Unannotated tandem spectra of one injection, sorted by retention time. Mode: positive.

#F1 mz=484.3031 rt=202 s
160.0833|46 191.1097|52 218.0786|48 219.0827|45 226.9818|46 231.0222|49 240.0498|45 337.1146|68 413.1432|45 423.2718|45 425.9660|46 426.2647|48 428.2024|46 438.2650|57 439.2976|71 440.2733|71 482.2809|120 484.3038|999

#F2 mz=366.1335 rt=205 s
108.0830|463 129.0735|463 151.0988|999 162.9215|481 164.0659|481 176.1564|685 181.0803|555 187.1554|481 207.1084|500 225.1403|463 229.9334|629 233.9662|500 276.0533|555 278.0176|481 287.0215|481 307.1491|444 339.3836|740 364.1340|574

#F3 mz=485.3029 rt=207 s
110.0711|392 156.0757|999 175.0359|417 176.0665|404 185.0866|556 195.1556|367 247.0890|404 277.0425|404 287.9311|404 291.1774|367 338.0980|367 420.2838|784 420.4247|392 423.9755|443 429.2313|367 439.2667|404 466.2885|556 485.3027|936

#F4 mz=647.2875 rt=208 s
133.0487|32 191.1863|31 220.0192|35 229.1931|32 237.0274|37 261.0273|45 279.0376|41 279.0527|40 337.1065|999 338.1099|112 363.0579|77 423.0831|55 497.0797|66 499.0959|44 638.3090|35 643.9958|57 644.0212|57 647.2954|78

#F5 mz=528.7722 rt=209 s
96.0785|51 96.0879|54 123.0475|60 133.0583|67 142.0647|61 161.1248|51 236.0596|56 255.2166|52 336.9956|51 351.2494|54 416.3499|65 418.3566|58 422.2321|54 427.4508|65 446.0285|65 503.2380|54 509.1147|61 528.7744|999

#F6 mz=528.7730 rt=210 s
99.9886|39 255.1861|39 255.2078|41 298.0784|41 326.6571|43 329.0831|47 337.1097|63 353.7245|41 380.3323|38 395.8575|39 416.3650|50 457.2025|47 469.5533|42 480.7239|42 519.7662|79 520.2616|92 527.2166|52 528.7698|999

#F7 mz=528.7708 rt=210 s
114.0896|55 119.0865|55 123.0421|62 145.0978|55 173.1302|55 197.0106|71 228.9780|55 259.0867|78 337.1036|74 369.1724|50 385.1466|55 401.1256|52 416.3521|81 434.0741|67 457.2249|55 479.1472|59 519.7980|52 528.7706|999

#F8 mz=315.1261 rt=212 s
105.0327|105 149.0583|999 150.0623|114 229.1334|21

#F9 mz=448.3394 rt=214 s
163.0947|79 227.1175|97 246.0882|82 256.2279|105 271.1335|79 278.1203|92 312.0686|89 381.1725|84 405.2224|92 412.3146|89 429.3214|82 430.3371|999 431.3373|334 438.4969|87 446.2379|94 446.2905|89 446.3258|143 448.3447|224

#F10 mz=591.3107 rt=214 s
141.0994|76 211.1221|86 214.0739|79 259.0489|79 259.9567|79 299.1398|79 343.1643|999 344.1684|410 409.9767|86 466.2301|94 466.7154|79 467.2351|84 483.2122|84 517.2717|111 541.5072|84 583.9797|81 589.3121|170 591.3135|649

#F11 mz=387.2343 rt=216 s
95.0876|148 123.0771|101 133.1014|118 145.0994|249 147.1149|118 157.1001|121 159.1188|135 168.0894|148 171.1151|123 183.1168|121 211.1396|118 229.1564|140 243.1397|128 335.2372|133 353.2489|745 354.2560|239 371.2572|999 387.2357|728

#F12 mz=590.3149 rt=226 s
164.0688|41 211.1236|30 269.1282|30 283.1443|26 326.1478|21 343.1660|999 344.1683|294 345.1646|43 466.2281|30 467.2432|35 468.2561|23 587.2919|27

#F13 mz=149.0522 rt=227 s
105.0337|999 121.0703|143 130.0096|110 132.0058|106

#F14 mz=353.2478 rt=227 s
81.0716|80 105.0696|83 121.1026|129 145.1017|129 157.0952|152 191.1425|83 198.1289|83 218.0751|80 233.0810|80 252.1945|83 303.1465|80 323.9224|83 341.0547|106 347.0684|92 351.1191|215 351.1802|161 351.2126|121 353.2523|999

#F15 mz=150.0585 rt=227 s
105.0332|999 128.0232|260 132.0071|140 133.9128|167 135.0508|213 137.0537|333

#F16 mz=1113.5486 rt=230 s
238.8342|88 335.1865|86 347.0938|201 432.1335|91 443.1139|115 523.1273|297 524.1365|139 545.7197|83 662.9128|75 808.4232|78 898.1208|83 925.8388|72 932.7833|72 968.7906|72 995.6392|78 1066.6453|72 1110.3418|91 1113.5551|999

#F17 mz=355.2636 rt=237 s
95.0596|73 119.0849|156 121.1012|126 133.1048|111 143.0846|78 146.1013|75 149.1438|78 150.0943|133 157.1001|166 159.1186|91 161.1349|86 167.1037|70 187.1436|78 196.1467|86 213.1625|83 259.1773|91 314.2189|75 355.2666|999

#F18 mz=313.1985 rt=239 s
105.0325|108 120.0820|34 149.0592|999 150.0644|71 157.0094|24 159.0052|21 171.0106|25 172.0920|21 212.9720|25 214.0921|22 227.1125|21 231.0864|30 231.1297|29 234.0441|23 268.1344|28 296.1529|23 313.1986|174

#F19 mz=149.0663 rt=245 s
87.0451|212 105.0319|999 105.9595|85 107.0861|104 132.0068|118

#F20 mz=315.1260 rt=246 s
85.0306|29 105.0326|110 149.0590|999 150.0622|130 206.9960|21 263.1311|23 315.1297|31

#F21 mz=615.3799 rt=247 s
113.0964|114 138.0550|144 185.1323|98 232.1077|130 311.2426|103 367.3014|212 385.2680|128 385.3095|999 386.3175|293 387.3021|133 393.9406|125 403.3239|524 404.3325|204 439.3298|133 561.3444|228 571.2661|182 579.3527|201 612.3784|125

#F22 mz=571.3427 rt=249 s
87.0474|78 119.0824|89 159.1154|99 164.9182|133 178.1155|116 199.1479|116 213.1662|91 239.1802|139 245.1510|108 247.1664|106 255.2079|74 274.1844|76 355.2627|999 356.2633|270 373.2754|859 374.2727|300 465.5021|76 569.3101|80

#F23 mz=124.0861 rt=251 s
84.0502|86 96.9987|75 107.0240|50 107.0569|67 124.0866|999

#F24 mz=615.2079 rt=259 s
80.0550|261 87.0430|308 89.0589|999 102.0666|350 111.0713|162 124.0811|557 133.0851|849 134.0920|165 166.0918|240 168.1063|233 177.1142|404 178.1197|205 188.1032|228 199.1283|407 221.1387|379 235.7940|160 243.1494|223 414.2992|209

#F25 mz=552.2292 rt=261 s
80.0566|225 89.0602|304 102.0670|215 107.0836|183 111.0737|193 124.0818|255 133.0852|793 146.0981|176 177.1137|281 395.2245|431 413.2385|408 431.2478|219 436.9823|212 449.2516|189 493.1950|264 511.2066|346 529.2114|999 530.2105|320

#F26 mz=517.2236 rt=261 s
115.0357|87 142.9379|999 147.9757|92 160.9464|98 177.1026|75 207.1316|66 251.1775|75 269.0357|81 352.2064|92 373.2564|104 399.9695|81 435.0299|107 441.6829|90 459.0916|92 476.5639|98 477.9830|90 479.9294|69 517.2178|436

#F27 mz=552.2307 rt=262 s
80.0550|136 89.0604|208 113.0631|80 133.1032|94 155.0972|102 225.1187|80 319.1621|83 395.2217|97 396.2284|138 413.2339|430 431.2424|208 493.1959|182 508.0041|87 511.2024|240 529.1412|83 529.2172|999 530.2166|249 531.2261|182

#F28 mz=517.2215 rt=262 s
76.0405|73 124.0767|109 142.9385|999 175.0932|119 204.7638|70 214.0775|77 215.0248|70 228.0875|80 255.0600|75 271.1298|73 277.0336|94 331.1940|77 337.1078|99 343.0928|73 402.2752|77 415.1233|85 458.1638|97 517.2247|237

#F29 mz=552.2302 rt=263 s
124.0848|116 171.1181|73 178.1049|70 269.1074|68 395.2281|181 396.2280|86 413.2365|494 414.2393|217 431.2498|162 432.2537|118 493.2051|156 511.1996|414 512.2067|141 529.1513|94 529.2117|999 530.2103|290 531.2204|104 550.4050|73

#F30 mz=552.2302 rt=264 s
187.1458|89 198.8476|64 318.1691|96 357.2798|67 395.2222|214 401.0962|78 413.2366|589 414.2459|204 431.2495|150 432.2438|191 493.1911|321 511.2059|322 511.2754|79 512.2043|116 529.2121|999 530.2180|245 531.2225|108 547.2163|98

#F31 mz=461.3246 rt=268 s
79.0566|100 122.0282|119 137.0951|78 166.0900|78 172.1201|94 245.0434|78 253.1639|78 255.1596|119 271.1638|100 345.9672|78 351.0616|94 374.9368|87 399.0810|97 402.7793|125 409.2677|115 429.6713|94 459.2221|106 461.3214|999

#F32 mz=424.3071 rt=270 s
82.0670|89 145.1029|101 169.0988|129 209.1545|114 212.1647|92 237.1673|121 241.2006|106 259.1724|94 335.2336|230 353.2436|351 354.2570|146 355.2695|111 371.2621|999 372.2607|294 373.2718|230 389.2594|124 391.2812|104 424.3021|504

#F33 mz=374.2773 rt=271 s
145.1008|69 147.1164|38 159.1158|49 171.1163|43 185.1326|60 199.1484|67 213.1642|85 227.1445|37 239.1794|111 245.1541|121 247.1676|44 254.2035|65 273.1852|38 337.2552|57 355.2632|999 356.2672|305 357.2704|39 374.2795|120

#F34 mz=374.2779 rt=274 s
145.1015|42 147.1163|30 159.1166|40 171.1171|27 185.1326|35 199.1478|43 213.1631|67 227.1805|49 239.1792|77 245.1537|70 254.2032|55 255.2095|26 273.1859|37 337.2526|51 355.2638|999 356.2668|298 357.2720|40 374.2774|106

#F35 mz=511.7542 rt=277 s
147.1156|61 170.9968|87 176.1525|56 189.1625|65 237.0253|61 261.0291|65 279.0388|199 293.0189|67 335.0303|79 365.1438|57 425.0996|110 481.0880|255 482.0901|61 500.2461|999 500.7516|619 501.2546|220 501.7558|80 511.7592|126

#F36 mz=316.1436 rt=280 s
105.0341|146 106.0654|22 124.0745|24 138.0921|22 149.0592|999 150.0645|47 150.0914|22 155.1171|20 180.1018|118 191.0404|21 222.0420|41 242.0639|25 258.0656|45 285.0392|30 303.1682|28 309.1957|22

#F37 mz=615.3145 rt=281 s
190.0854|192 201.0804|127 202.0891|229 313.1520|920 314.1535|216 325.1542|477 337.1010|169 365.3220|224 367.1630|121 383.3363|124 395.2204|124 413.2397|229 431.2427|185 511.2050|469 529.2126|145 535.2202|127 613.3018|340 615.3107|999

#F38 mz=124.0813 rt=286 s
84.9581|999

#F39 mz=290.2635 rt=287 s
95.0911|326 104.0720|387 139.0056|184 154.1304|275 161.0647|224 165.9409|367 178.0143|214 178.1145|316 210.2228|265 222.9393|214 225.0297|265 242.2480|999 243.2513|316 262.0394|194 267.0061|184 271.1709|214 272.2480|204 283.1576|255

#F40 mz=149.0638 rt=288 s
81.0329|204 86.0443|224 105.0300|999 109.0739|296 130.0857|245 146.0289|224

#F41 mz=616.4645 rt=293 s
228.9099|363 244.9236|713 245.9301|999 246.9205|763 248.9180|528 267.9426|503 287.9480|687 290.9261|375 329.9537|566 331.9582|643 411.9722|401 413.9774|363 455.9893|426 475.9926|853 511.2078|388 540.0015|477 558.0178|414 616.4573|643

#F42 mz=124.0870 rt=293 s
118.0355|51 124.0869|999

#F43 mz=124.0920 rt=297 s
84.0465|702 96.0965|675 107.0844|999 122.0202|594

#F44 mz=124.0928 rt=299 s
83.0605|999 84.0626|214

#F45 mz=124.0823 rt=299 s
83.0628|32 90.9480|20 97.0984|16 102.9704|27 113.9601|24 124.0861|999

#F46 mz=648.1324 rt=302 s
222.8449|28 276.0848|27 327.0999|35 333.1743|27 337.1035|999 338.1060|150 346.0324|104 348.0291|59 350.0306|44 383.0201|24 383.1393|30 454.0886|213 455.0876|45 456.0837|193 457.0922|119 458.0848|54 586.0354|26 648.1340|163

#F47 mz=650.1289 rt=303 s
315.0776|36 327.0830|32 328.0840|43 337.1045|999 338.1083|207 346.0327|197 348.0298|123 349.0305|51 350.0368|41 376.0650|37 454.0916|425 455.0974|103 456.0846|313 457.0928|74 458.0864|94 459.0879|50 648.1313|129 650.1265|175

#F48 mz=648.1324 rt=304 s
150.0690|48 276.0939|82 327.0844|125 337.1060|999 338.1057|124 346.0292|234 347.0443|66 348.0255|150 419.1119|43 454.0858|592 455.0942|190 456.0877|336 457.0879|152 458.0854|179 459.1003|46 472.1039|49 474.0933|44 648.1308|352

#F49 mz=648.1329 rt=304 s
276.0911|32 327.0832|40 328.0936|33 337.0446|47 337.1052|999 338.1063|159 340.0841|41 346.0315|201 348.0284|149 349.0283|41 383.1449|32 454.0868|480 455.0952|160 456.0354|30 456.0865|286 457.0938|80 458.0794|90 648.1313|366

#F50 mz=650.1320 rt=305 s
312.0708|30 327.0817|45 337.1052|999 338.1083|222 341.0893|26 346.0331|171 347.0365|48 348.0280|80 383.0193|32 385.0146|34 454.0891|358 455.0898|88 456.0891|317 457.0883|108 458.0843|79 648.0354|34 648.1345|277 650.1315|301

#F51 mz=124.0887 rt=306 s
83.0370|63 114.9640|45 116.9689|45 124.0860|999

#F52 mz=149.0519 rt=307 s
104.9934|176 105.0340|999 106.0310|113 109.0819|108 116.0193|113 121.0211|137

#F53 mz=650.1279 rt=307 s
141.0233|47 276.0915|49 327.0809|143 337.1042|999 338.1054|183 340.0872|64 346.0315|318 347.0362|70 348.0301|138 383.1527|51 454.0906|718 455.0954|195 456.0859|463 457.0915|100 458.0837|132 459.0852|77 648.1328|370 650.1276|340

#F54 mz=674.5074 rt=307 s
117.0872|440 162.1137|271 184.0739|296 222.9639|245 252.1801|288 285.2444|322 322.0103|364 337.1104|423 365.1104|288 375.0515|254 418.0097|330 558.8775|356 634.3373|313 657.4776|474 658.4839|381 662.5621|262 672.1354|254 674.5108|999

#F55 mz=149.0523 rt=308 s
88.9556|417 98.9877|291 105.0205|607 105.0325|999 106.0376|228 116.0034|265

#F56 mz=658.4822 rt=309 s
83.0847|74 101.1007|76 115.0718|107 117.0900|999 161.0004|99 175.1314|293 176.1383|94 233.1729|181 248.0992|92 284.9671|76 291.2171|105 295.2255|76 367.1384|76 461.1084|94 612.0084|99 633.0637|82 640.0032|82 655.3465|122

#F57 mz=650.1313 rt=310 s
327.0837|139 337.1052|999 338.1097|183 340.0931|52 346.0349|170 347.0317|53 348.0270|132 350.0241|73 383.0228|37 454.0902|392 455.0982|71 456.0838|409 457.0910|171 458.0845|98 459.0901|45 472.0988|37 648.1333|187 650.1265|277

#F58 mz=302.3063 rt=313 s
80.9473|54 113.0596|124 119.0186|66 126.0612|63 152.0786|51 159.0056|66 194.9888|46 215.9797|66 216.0452|80 221.0749|54 228.9005|61 229.0382|68 230.9524|93 240.0001|54 256.9931|51 267.3254|73 280.9709|90 302.3031|999

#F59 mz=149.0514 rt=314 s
105.0335|999 131.0303|183 132.0000|127

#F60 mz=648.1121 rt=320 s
276.0942|51 277.0319|34 327.0777|51 336.2745|34 337.1028|999 338.1059|107 339.1097|34 346.0323|322 347.0312|42 348.0255|135 378.0640|52 383.1424|37 454.0882|523 455.0966|195 456.0818|304 457.0919|201 458.0921|64 474.0969|46

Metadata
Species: Homo sapiens
MS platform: impact
Clinical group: healthy
Material: feces
Time: day 18
Extract: ethanol-water (9:1)
Method: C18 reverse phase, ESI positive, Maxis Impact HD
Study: Malawi Legume Study
Accession: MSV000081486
